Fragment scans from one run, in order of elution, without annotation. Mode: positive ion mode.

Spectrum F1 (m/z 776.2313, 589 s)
73.0490: 7%, 147.0653: 5%, 149.0461: 4%, 207.0340: 6%, 223.0615: 16%
266.9969: 22%, 281.0497: 49%, 297.0776: 17%, 326.9666: 5%, 341.0152: 21%
355.0673: 100%, 371.0972: 75%, 415.0346: 8%, 429.0620: 5%, 429.0823: 53%
429.3663: 14%, 445.1161: 44%, 503.1058: 24%, 519.1335: 11%, 741.1835: 13%
741.5728: 6%, 776.2285: 29%

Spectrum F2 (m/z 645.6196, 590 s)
121.1091: 2%, 177.0533: 8%, 333.1882: 8%, 334.3056: 100%, 335.3147: 2%
338.3420: 9%, 381.3879: 13%

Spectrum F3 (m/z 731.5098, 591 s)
291.1933: 1%, 385.3253: 2%, 393.3266: 1%, 394.3359: 2%, 401.3403: 1%
423.3640: 2%, 550.4810: 2%, 551.4882: 11%, 569.4905: 4%, 569.5082: 1%
668.6072: 5%, 677.5734: 1%, 686.6286: 1%, 687.5801: 1%, 695.6299: 6%
696.5644: 2%, 696.6413: 2%, 713.5234: 2%, 713.5556: 2%, 713.6016: 2%
714.6326: 1%, 731.5114: 100%

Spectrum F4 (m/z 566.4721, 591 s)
121.1030: 19%, 133.1071: 8%, 145.0703: 6%, 159.1195: 9%, 163.0741: 9%
167.1367: 12%, 269.1052: 15%, 276.2338: 4%, 548.4618: 5%, 548.4816: 5%
548.5419: 21%, 566.4722: 100%

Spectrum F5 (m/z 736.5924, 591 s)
86.0978: 20%, 199.1837: 7%, 245.1855: 52%, 358.2718: 7%, 447.4020: 9%
475.3895: 41%, 489.3567: 10%, 493.3878: 10%, 572.4332: 16%, 588.4722: 23%
602.4384: 13%, 602.4526: 16%, 602.4837: 11%, 606.4730: 8%, 691.5795: 13%
701.5245: 13%, 715.5152: 14%, 715.5474: 35%, 718.6168: 8%, 719.4480: 10%
719.5620: 100%, 736.5903: 40%

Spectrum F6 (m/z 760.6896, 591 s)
80.0492: 2%, 312.3327: 2%, 334.3128: 7%, 355.3022: 5%, 384.3285: 41%
401.3535: 34%, 449.3632: 9%, 665.5953: 100%, 666.5858: 3%, 683.5679: 2%
683.5986: 11%, 683.6285: 5%, 701.6127: 55%, 701.6581: 6%, 742.5530: 3%
742.6146: 2%

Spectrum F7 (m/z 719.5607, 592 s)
356.3040: 3%, 368.3018: 2%, 384.3235: 11%, 385.3319: 22%, 401.3549: 9%
402.3553: 24%, 665.6044: 2%, 666.5999: 100%, 683.6088: 3%, 684.6086: 23%
702.6200: 50%

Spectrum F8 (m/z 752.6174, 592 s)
86.0988: 15%, 227.1738: 16%, 245.1881: 93%, 295.2299: 22%, 338.3422: 57%
356.2998: 14%, 358.2680: 12%, 358.2835: 12%, 384.3289: 60%, 385.3281: 88%
401.3502: 44%, 449.3712: 59%, 449.3999: 18%, 562.4407: 34%, 580.4791: 43%
665.5812: 35%, 666.5922: 52%, 689.4960: 23%, 693.5389: 91%, 693.5681: 100%
702.6268: 15%, 720.5865: 15%

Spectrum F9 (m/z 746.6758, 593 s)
100.1128: 3%, 131.0848: 2%, 355.2931: 4%, 364.3528: 3%, 367.2993: 6%
381.3841: 16%, 384.3234: 42%, 401.3514: 36%, 645.6100: 3%, 645.6349: 4%
665.5918: 100%, 666.5986: 5%, 669.6132: 3%, 683.6025: 25%, 693.6171: 3%
693.6462: 4%, 701.6144: 53%, 711.5438: 2%

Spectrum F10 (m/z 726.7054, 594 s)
245.1846: 3%, 282.2842: 3%, 364.3567: 11%, 381.3844: 32%, 423.3573: 3%
437.3547: 6%, 546.4814: 14%, 645.6226: 100%, 645.6746: 4%, 663.6260: 12%
663.6500: 6%, 663.6792: 5%, 673.5778: 3%, 681.6506: 99%, 690.5875: 14%
690.6523: 3%, 691.5667: 3%, 691.6010: 4%, 708.5181: 10%, 708.5692: 4%
708.6131: 10%, 709.4919: 3%

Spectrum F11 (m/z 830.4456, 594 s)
105.0687: 27%, 111.0428: 8%, 159.1202: 10%, 247.0636: 10%, 253.1257: 10%
377.3405: 9%, 387.1806: 11%, 413.2000: 25%, 413.2172: 11%, 427.2522: 100%
427.2720: 24%, 573.3165: 95%, 645.6166: 16%, 693.3436: 17%, 693.3688: 82%
726.5721: 34%, 726.6100: 25%, 777.6151: 17%, 794.5967: 18%, 795.6262: 13%
812.5679: 13%, 830.4337: 18%

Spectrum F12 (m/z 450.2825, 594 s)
80.0513: 4%, 91.0583: 3%, 105.0714: 28%, 107.0492: 30%, 109.0603: 12%
117.0662: 3%, 119.0829: 19%, 121.0609: 3%, 121.0702: 3%, 133.0667: 100%
135.0822: 14%, 145.0652: 18%, 147.0796: 50%, 149.0275: 5%, 163.0737: 21%
165.0893: 10%, 181.0880: 45%, 189.1351: 4%, 223.1316: 9%, 223.1414: 2%
391.2068: 6%

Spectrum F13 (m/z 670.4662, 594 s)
109.1025: 4%, 119.0857: 93%, 129.0544: 5%, 135.1131: 2%, 339.2966: 2%
369.2351: 2%, 385.2925: 5%, 519.3646: 10%, 617.5152: 4%, 617.5482: 8%
635.4897: 7%, 653.4352: 100%

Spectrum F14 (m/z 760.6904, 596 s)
355.2993: 5%, 367.3039: 5%, 384.3250: 40%, 401.3494: 37%, 665.5918: 100%
666.5910: 4%, 683.6026: 22%, 689.5444: 2%, 701.6088: 60%, 707.5603: 3%
725.5651: 4%, 742.6069: 3%

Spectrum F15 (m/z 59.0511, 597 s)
41.0385: 6%, 42.0116: 13%, 43.0200: 100%, 44.0311: 8%, 59.0496: 4%

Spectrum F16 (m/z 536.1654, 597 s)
71.0861: 2%, 73.0476: 2%, 147.0661: 16%, 161.0923: 3%, 207.0304: 5%
221.0881: 16%, 223.0641: 6%, 265.0194: 6%, 281.0511: 100%, 326.9659: 13%
341.0121: 12%, 341.0277: 4%, 415.0487: 19%, 483.4228: 5%, 503.0977: 16%
503.1272: 4%, 519.1658: 5%, 536.1577: 24%

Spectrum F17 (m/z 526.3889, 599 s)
80.0508: 100%, 81.0718: 5%, 83.0879: 4%, 95.0856: 3%, 109.1019: 8%
119.0475: 4%, 125.1299: 3%, 127.1108: 2%, 157.0584: 10%, 161.1282: 8%
173.0940: 11%, 227.2002: 3%, 473.4276: 20%, 473.4835: 17%, 491.4489: 9%
491.4865: 45%, 508.4756: 14%

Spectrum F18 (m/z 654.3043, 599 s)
69.0712: 2%, 81.0706: 2%, 107.0473: 4%, 121.0636: 2%, 133.0651: 4%
135.1180: 2%, 145.0656: 2%, 163.0752: 16%, 177.0885: 5%, 239.1130: 3%
249.0936: 3%, 269.1166: 2%, 275.1923: 1%, 295.1387: 4%, 325.1473: 8%
411.3675: 3%, 423.3507: 6%, 469.2113: 7%, 619.4805: 9%, 636.5554: 3%
636.6010: 3%, 654.3036: 100%

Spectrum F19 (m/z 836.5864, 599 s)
167.1068: 5%, 199.1315: 8%, 375.2552: 5%, 391.2487: 7%, 409.2724: 5%
427.2819: 17%, 445.2862: 5%, 445.3033: 12%, 453.3326: 5%, 527.3620: 5%
545.3767: 10%, 563.4122: 6%, 613.4049: 12%, 631.4196: 13%, 701.6069: 5%
783.5522: 22%, 801.5454: 88%, 801.6036: 9%, 819.5640: 95%, 819.6183: 5%
820.5739: 5%, 836.5807: 100%

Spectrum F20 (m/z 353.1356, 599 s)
57.0749: 22%, 93.0694: 50%, 97.1025: 22%, 212.0816: 22%, 213.0838: 16%
282.1497: 50%, 283.1603: 100%, 336.3433: 27%

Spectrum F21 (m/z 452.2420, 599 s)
80.0507: 100%, 83.0814: 5%, 96.0892: 8%, 109.0713: 6%, 123.1247: 3%
133.0649: 9%, 393.3170: 16%, 399.3358: 21%

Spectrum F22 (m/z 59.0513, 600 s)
42.0141: 13%, 43.0209: 100%, 44.0267: 3%, 59.0492: 5%

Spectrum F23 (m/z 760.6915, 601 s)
355.2986: 2%, 367.2925: 3%, 384.3259: 30%, 401.3473: 20%, 665.5952: 100%
666.5958: 4%, 683.6157: 21%, 701.6119: 41%, 707.5420: 2%, 725.6065: 3%
743.6765: 3%, 760.6839: 10%

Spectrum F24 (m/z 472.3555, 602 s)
80.0492: 8%, 121.1019: 4%, 128.0591: 3%, 144.0896: 3%, 149.1259: 4%
157.0991: 15%, 179.0801: 5%, 181.0968: 7%, 183.1140: 8%, 197.0897: 4%
197.1348: 3%, 209.1328: 9%, 225.1279: 4%, 251.1832: 4%, 253.1571: 24%
268.1834: 20%, 269.1874: 5%, 393.3119: 100%, 431.2974: 3%, 431.3064: 7%
431.3245: 18%, 437.4355: 7%

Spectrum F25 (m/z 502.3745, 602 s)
46.0733: 7%, 57.0748: 13%, 80.0537: 9%, 83.0900: 5%, 89.0609: 36%
95.0859: 14%, 122.0979: 23%, 147.0836: 4%, 161.1343: 18%, 165.0984: 13%
177.1178: 19%, 247.2044: 5%, 291.2278: 6%, 359.2141: 46%, 431.4402: 7%
457.4111: 7%, 467.4051: 15%, 484.3897: 23%, 485.3593: 100%

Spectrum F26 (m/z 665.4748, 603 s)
100.1124: 9%, 117.0667: 3%, 131.0816: 4%, 145.1034: 3%, 149.1316: 3%
159.1156: 3%, 355.2950: 3%, 366.3759: 9%, 367.3034: 3%, 381.3861: 35%
383.3981: 27%, 384.3266: 30%, 401.3596: 13%, 597.4014: 5%, 597.4188: 11%
647.5724: 5%, 647.5994: 3%, 647.6458: 100%, 665.4834: 74%

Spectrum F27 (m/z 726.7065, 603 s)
100.1121: 4%, 159.1175: 4%, 364.3512: 18%, 366.3674: 4%, 381.3830: 40%
513.4511: 5%, 645.6296: 89%, 645.6517: 20%, 647.4197: 9%, 663.5961: 5%
663.6414: 44%, 681.6505: 100%, 682.6529: 6%, 690.5787: 9%, 691.5385: 19%
691.5853: 17%, 692.5306: 6%, 708.5234: 16%, 708.5876: 19%, 708.6359: 11%
709.5543: 7%, 709.5874: 8%

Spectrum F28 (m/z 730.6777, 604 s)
74.0967: 30%, 187.1478: 11%, 384.3217: 35%, 385.3250: 19%, 386.3466: 42%
401.3513: 42%, 403.3704: 25%, 414.3693: 11%, 429.3833: 11%, 430.4014: 13%
439.3485: 11%, 639.5767: 59%, 659.4923: 14%, 667.6057: 100%, 667.6311: 25%
685.6277: 30%, 694.6331: 59%, 695.5308: 22%, 695.5627: 14%, 695.6484: 22%
712.5624: 15%, 730.6711: 59%

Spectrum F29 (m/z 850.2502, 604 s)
73.0471: 4%, 147.0627: 4%, 207.0313: 3%, 221.0844: 4%, 223.0649: 7%
266.9978: 15%, 281.0512: 27%, 297.0852: 6%, 341.0006: 7%, 341.0158: 14%
355.0667: 100%, 371.0984: 65%, 415.0320: 3%, 429.0864: 28%, 445.1168: 34%
463.1276: 3%, 503.1006: 11%, 519.1349: 5%, 577.1189: 5%, 815.1847: 10%
815.2179: 11%, 850.2623: 19%

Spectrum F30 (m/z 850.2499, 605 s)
73.0473: 4%, 147.0648: 3%, 207.0384: 3%, 221.0828: 3%, 223.0635: 8%
267.0011: 21%, 281.0508: 29%, 297.0835: 7%, 341.0186: 23%, 355.0685: 100%
356.0726: 3%, 371.0996: 64%, 415.0376: 8%, 429.0914: 36%, 445.1156: 30%
503.1079: 11%, 519.1326: 8%, 705.5829: 5%, 705.6173: 10%, 815.2139: 13%
833.5918: 4%, 850.2514: 36%

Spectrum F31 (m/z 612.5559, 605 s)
83.0871: 5%, 109.1055: 6%, 121.1023: 5%, 133.0643: 5%, 163.0746: 5%
181.0868: 8%, 272.2662: 4%, 310.3060: 13%, 322.3028: 10%, 340.3253: 4%
350.3020: 7%, 558.5461: 5%, 559.5415: 23%, 576.5098: 9%, 576.5408: 19%
577.4802: 5%, 577.4939: 21%, 594.5191: 47%, 594.5532: 100%, 595.4635: 9%
595.5325: 26%, 612.5503: 74%

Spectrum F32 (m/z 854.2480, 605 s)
105.0683: 15%, 223.0616: 16%, 343.0196: 21%, 355.0659: 10%, 355.3015: 13%
356.0717: 16%, 357.0621: 32%, 358.0677: 21%, 358.3102: 100%, 359.0667: 10%
371.1086: 9%, 372.0999: 11%, 373.1017: 20%, 375.1008: 16%, 375.3372: 9%
384.3294: 36%, 431.0866: 10%, 433.0889: 11%, 447.1068: 12%, 639.5717: 23%
819.6526: 13%, 854.2540: 30%

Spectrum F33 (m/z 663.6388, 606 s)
100.1142: 4%, 364.3589: 8%, 381.3799: 39%, 645.5499: 6%, 645.6261: 100%
646.6591: 3%, 663.6303: 39%

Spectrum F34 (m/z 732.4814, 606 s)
80.0509: 62%, 105.0698: 22%, 358.3064: 20%, 358.3220: 12%, 375.3375: 11%
384.3298: 76%, 401.3562: 32%, 443.3812: 8%, 552.4771: 23%, 641.5848: 10%
653.4273: 15%, 653.4562: 14%, 665.5995: 100%, 669.6184: 15%, 679.6115: 10%
683.6248: 12%, 697.5350: 23%, 701.6285: 59%, 714.5416: 8%, 714.5607: 8%
714.6152: 11%, 715.5847: 12%

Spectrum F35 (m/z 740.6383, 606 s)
221.1971: 12%, 263.2333: 19%, 291.3030: 11%, 301.2760: 12%, 333.2849: 25%
351.2964: 15%, 364.3608: 15%, 381.3842: 37%, 407.3745: 11%, 645.6292: 82%
663.6204: 15%, 663.6400: 12%, 681.6439: 92%, 681.6886: 16%, 687.5625: 27%
705.5295: 16%, 705.5938: 100%, 722.5392: 17%, 723.5717: 19%, 723.6204: 31%
723.6564: 11%, 732.5862: 15%

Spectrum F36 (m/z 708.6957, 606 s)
100.1142: 7%, 163.1484: 5%, 281.2203: 3%, 381.3821: 73%, 419.3114: 7%
424.3584: 7%, 424.3853: 7%, 637.6341: 18%, 645.6317: 100%, 663.6439: 83%
690.5583: 71%, 690.6007: 5%

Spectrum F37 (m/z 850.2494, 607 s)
223.0597: 5%, 267.0016: 10%, 281.0511: 30%, 297.0888: 11%, 341.0159: 9%
341.0262: 6%, 341.0467: 4%, 355.0669: 100%, 371.1035: 58%, 384.3362: 13%
429.0866: 34%, 429.1152: 7%, 445.1159: 34%, 503.1147: 11%, 665.5931: 18%
710.5884: 7%, 797.6040: 17%, 815.1855: 6%, 815.2269: 6%, 815.4922: 8%
815.5839: 8%, 850.2478: 41%

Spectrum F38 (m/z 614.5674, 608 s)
83.0839: 5%, 95.0851: 6%, 97.1073: 5%, 266.2861: 15%, 284.2907: 9%
299.2521: 22%, 309.2768: 9%, 313.2763: 4%, 327.2938: 9%, 339.1920: 7%
356.2100: 7%, 411.3684: 21%, 561.4758: 21%, 561.4936: 13%, 578.5424: 100%
578.5860: 6%, 579.4864: 38%, 579.5263: 14%, 596.4152: 17%, 596.5490: 15%
596.5635: 9%, 596.5787: 23%

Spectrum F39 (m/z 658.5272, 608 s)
105.0704: 6%, 356.3073: 5%, 358.3117: 20%, 359.1888: 2%, 359.3165: 28%
375.3347: 8%, 376.3434: 11%, 384.3236: 10%, 385.3259: 20%, 401.3499: 9%
402.3544: 13%, 497.3572: 2%, 497.3822: 10%, 605.5602: 2%, 623.4771: 6%
640.5833: 100%, 658.5242: 6%

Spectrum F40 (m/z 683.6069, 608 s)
105.0693: 3%, 131.0852: 3%, 355.2988: 4%, 367.2982: 3%, 382.3884: 3%
383.3947: 2%, 384.3260: 45%, 401.3521: 34%, 620.6057: 3%, 638.6161: 2%
645.6182: 2%, 647.6230: 14%, 665.5975: 100%, 683.6052: 25%

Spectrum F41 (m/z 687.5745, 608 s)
105.0738: 24%, 303.2313: 25%, 321.2471: 20%, 355.2899: 37%, 359.3290: 18%
377.3146: 15%, 384.3346: 58%, 386.3425: 61%, 387.3486: 19%, 404.3755: 26%
579.5115: 17%, 597.5178: 96%, 597.5471: 22%, 615.5262: 43%, 615.5498: 53%
633.5334: 36%, 651.5446: 23%, 651.5837: 23%, 665.5941: 27%, 669.5684: 53%
669.6296: 100%, 670.6365: 37%

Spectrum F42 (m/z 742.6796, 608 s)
131.0876: 3%, 382.3906: 3%, 384.3253: 33%, 401.3541: 30%, 647.6171: 4%
647.6490: 2%, 665.5974: 100%, 666.6375: 2%, 683.6018: 23%, 683.6462: 5%
683.6809: 2%, 688.6220: 3%, 697.6507: 4%, 724.6085: 4%, 742.6742: 13%

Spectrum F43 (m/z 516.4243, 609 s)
80.0512: 10%, 81.0698: 50%, 91.0554: 21%, 327.2357: 40%, 355.2794: 84%
407.3547: 45%, 499.3643: 100%

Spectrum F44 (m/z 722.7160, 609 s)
105.0740: 2%, 203.1778: 3%, 364.3484: 3%, 381.3862: 25%, 403.3423: 4%
533.5103: 3%, 645.6257: 100%, 663.6365: 74%, 667.6016: 4%, 669.5326: 4%
669.5987: 16%, 687.4716: 8%, 687.5204: 6%, 687.5475: 3%, 690.6138: 5%
704.5039: 4%, 704.5637: 4%, 705.6009: 9%, 705.6378: 11%

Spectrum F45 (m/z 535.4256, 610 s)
94.0641: 13%, 95.0861: 9%, 109.0999: 5%, 124.1155: 5%, 147.0661: 11%
178.1587: 4%, 248.1973: 100%, 250.2548: 12%, 261.1861: 5%, 281.0503: 45%
290.2495: 79%, 332.2907: 99%, 381.2779: 6%, 381.2897: 9%, 381.3030: 9%
415.0295: 10%, 415.0589: 13%, 419.3229: 6%, 458.3763: 13%, 517.3690: 14%
518.2159: 11%, 519.1391: 11%

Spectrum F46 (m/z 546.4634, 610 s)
71.0846: 4%, 81.0698: 3%, 89.0580: 4%, 102.1269: 3%, 126.0899: 3%
133.0841: 16%, 162.1146: 4%, 165.0946: 6%, 291.2468: 8%, 403.2299: 9%
510.4394: 27%, 528.4622: 92%, 529.4292: 48%, 546.4568: 100%

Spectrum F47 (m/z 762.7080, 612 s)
121.0658: 19%, 135.0789: 4%, 165.1602: 3%, 179.1767: 3%, 193.1939: 3%
203.1396: 3%, 207.2163: 3%, 262.2574: 4%, 263.2720: 3%, 275.2764: 3%
327.2780: 3%, 384.3232: 3%, 385.3288: 5%, 397.3452: 100%, 403.3680: 3%
645.6248: 8%, 667.5987: 20%, 685.6212: 11%, 702.6141: 3%, 703.6301: 14%
727.5452: 3%, 746.3714: 6%

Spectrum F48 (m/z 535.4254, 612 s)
69.0752: 2%, 81.0698: 2%, 94.0658: 11%, 95.0900: 5%, 123.1192: 6%
136.1139: 10%, 147.0677: 10%, 173.0825: 7%, 248.2031: 68%, 281.0488: 44%
290.2471: 50%, 297.1947: 7%, 332.2950: 100%, 339.2385: 16%, 341.0156: 3%
381.3090: 3%, 430.3539: 6%, 493.3871: 3%, 503.1212: 12%, 517.4323: 3%
518.2407: 13%

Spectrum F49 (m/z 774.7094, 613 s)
74.0996: 5%, 81.0729: 7%, 83.0843: 17%, 121.0675: 6%, 123.1157: 4%
191.1806: 8%, 269.1893: 6%, 394.3639: 10%, 395.3694: 19%, 409.3438: 100%
409.3538: 33%, 411.3636: 15%, 412.3833: 8%, 483.3242: 8%, 665.5844: 19%
665.6153: 7%, 667.6283: 7%, 683.5992: 13%, 693.6128: 17%, 701.6238: 13%
739.5724: 7%, 774.7189: 14%

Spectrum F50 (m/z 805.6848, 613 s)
57.0714: 5%, 83.0868: 11%, 97.0997: 5%, 121.0655: 22%, 135.0817: 3%
139.1476: 4%, 161.0949: 3%, 177.1582: 5%, 179.1831: 4%, 191.1869: 2%
219.1798: 3%, 257.1877: 3%, 269.1893: 3%, 271.2076: 3%, 287.2726: 5%
311.2896: 9%, 315.2658: 3%, 397.3450: 100%, 409.3481: 77%, 625.5728: 6%
702.6179: 3%, 805.6848: 17%

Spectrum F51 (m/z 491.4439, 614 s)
67.0573: 15%, 105.0693: 16%, 107.0491: 15%, 119.0478: 46%, 121.0310: 14%
121.0645: 22%, 128.0645: 11%, 133.0684: 34%, 135.0799: 15%, 145.0659: 30%
159.0753: 16%, 159.0850: 12%, 163.0759: 62%, 171.0790: 6%, 277.1317: 10%
295.1324: 43%, 325.1485: 59%, 351.1523: 6%, 393.3489: 25%, 449.3794: 13%
449.4138: 33%, 491.4384: 100%

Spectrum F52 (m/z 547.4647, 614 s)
95.0892: 2%, 293.2002: 1%, 530.3666: 4%, 547.4598: 100%

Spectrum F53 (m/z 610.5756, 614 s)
111.0452: 10%, 165.0910: 100%, 166.0947: 39%, 181.1200: 15%, 267.0004: 23%
281.0500: 16%, 335.2466: 11%, 355.0664: 29%, 356.0748: 31%, 400.9771: 10%
428.3623: 20%, 430.3793: 16%, 556.5026: 31%, 574.4919: 13%, 574.5297: 11%
574.5778: 11%, 575.4342: 11%, 575.4560: 15%, 592.4944: 24%, 592.5314: 33%
592.5613: 36%, 593.4659: 31%

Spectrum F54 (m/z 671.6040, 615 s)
80.0495: 3%, 105.0686: 3%, 229.1873: 2%, 245.1178: 2%, 325.3120: 2%
372.3279: 35%, 384.3172: 5%, 384.3358: 17%, 389.3466: 12%, 401.3548: 18%
581.5096: 2%, 581.5298: 7%, 599.5338: 7%, 617.5458: 8%, 635.5742: 3%
636.5448: 7%, 653.5891: 100%

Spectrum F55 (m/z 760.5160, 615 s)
80.0493: 4%, 119.0860: 6%, 355.2915: 6%, 384.3221: 27%, 401.3493: 23%
580.4865: 2%, 665.5969: 100%, 681.4683: 11%, 681.5115: 2%, 683.5948: 12%
701.5908: 12%, 701.6194: 36%

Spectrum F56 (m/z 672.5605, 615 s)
165.0917: 24%, 181.1233: 7%, 203.1073: 9%, 282.2753: 9%, 372.3175: 26%
373.3161: 6%, 373.3360: 15%, 385.3269: 9%, 389.3401: 6%, 396.3464: 6%
401.3519: 10%, 402.3561: 10%, 609.4783: 57%, 619.4932: 10%, 636.4967: 8%
636.5856: 20%, 636.6025: 24%, 637.5329: 15%, 654.5889: 100%, 654.6164: 12%
655.4777: 6%, 672.5582: 22%

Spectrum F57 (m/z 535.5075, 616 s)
69.0679: 6%, 73.0492: 8%, 95.0870: 13%, 97.1022: 5%, 121.0643: 11%
147.0646: 27%, 207.0309: 6%, 221.0825: 14%, 248.2023: 36%, 257.1239: 5%
265.0239: 5%, 281.0499: 100%, 290.2468: 28%, 297.0830: 6%, 326.9608: 6%
332.2915: 38%, 341.0072: 6%, 415.0244: 30%, 503.0877: 10%, 503.1161: 28%
518.4266: 12%, 519.1182: 18%

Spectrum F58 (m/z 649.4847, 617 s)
57.0714: 2%, 383.3937: 8%, 468.3522: 9%, 490.4669: 5%, 649.4791: 100%

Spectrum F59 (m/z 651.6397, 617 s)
100.1135: 16%, 277.2150: 5%, 278.2248: 5%, 352.3614: 4%, 364.3583: 13%
369.3862: 5%, 369.3957: 9%, 381.3867: 34%, 616.4984: 11%, 616.5281: 21%
633.6284: 100%, 633.6774: 7%, 649.5379: 7%, 649.5641: 7%

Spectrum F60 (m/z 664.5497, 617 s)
100.1119: 5%, 109.0982: 3%, 190.1031: 3%, 364.3556: 9%, 365.3592: 3%
365.3768: 5%, 381.3716: 15%, 381.3957: 15%, 382.3892: 31%, 646.5786: 7%
646.6350: 98%, 646.6698: 5%, 647.6486: 5%, 664.5400: 100%

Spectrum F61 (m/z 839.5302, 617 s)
123.1173: 50%, 570.4857: 65%, 571.4695: 43%, 579.5917: 87%, 636.5411: 23%
749.6967: 49%, 768.6567: 100%

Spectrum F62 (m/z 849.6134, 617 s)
127.0403: 1%, 144.0660: 4%, 378.2957: 12%, 439.3484: 4%, 669.5424: 36%
768.6215: 10%, 813.6686: 5%, 831.6046: 3%, 831.6514: 10%, 849.6095: 100%

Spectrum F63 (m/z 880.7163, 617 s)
147.1200: 10%, 213.1675: 6%, 579.3860: 10%, 599.4161: 100%, 599.4628: 30%
701.5131: 43%, 845.5762: 84%, 849.6722: 12%, 880.7192: 73%

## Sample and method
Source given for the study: unidentified soil organisms
Mass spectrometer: TripleTOF 5600
Material: soil
Method: positive mode, TripleTOF 5600
Study: Nitrogen deposition soil samples
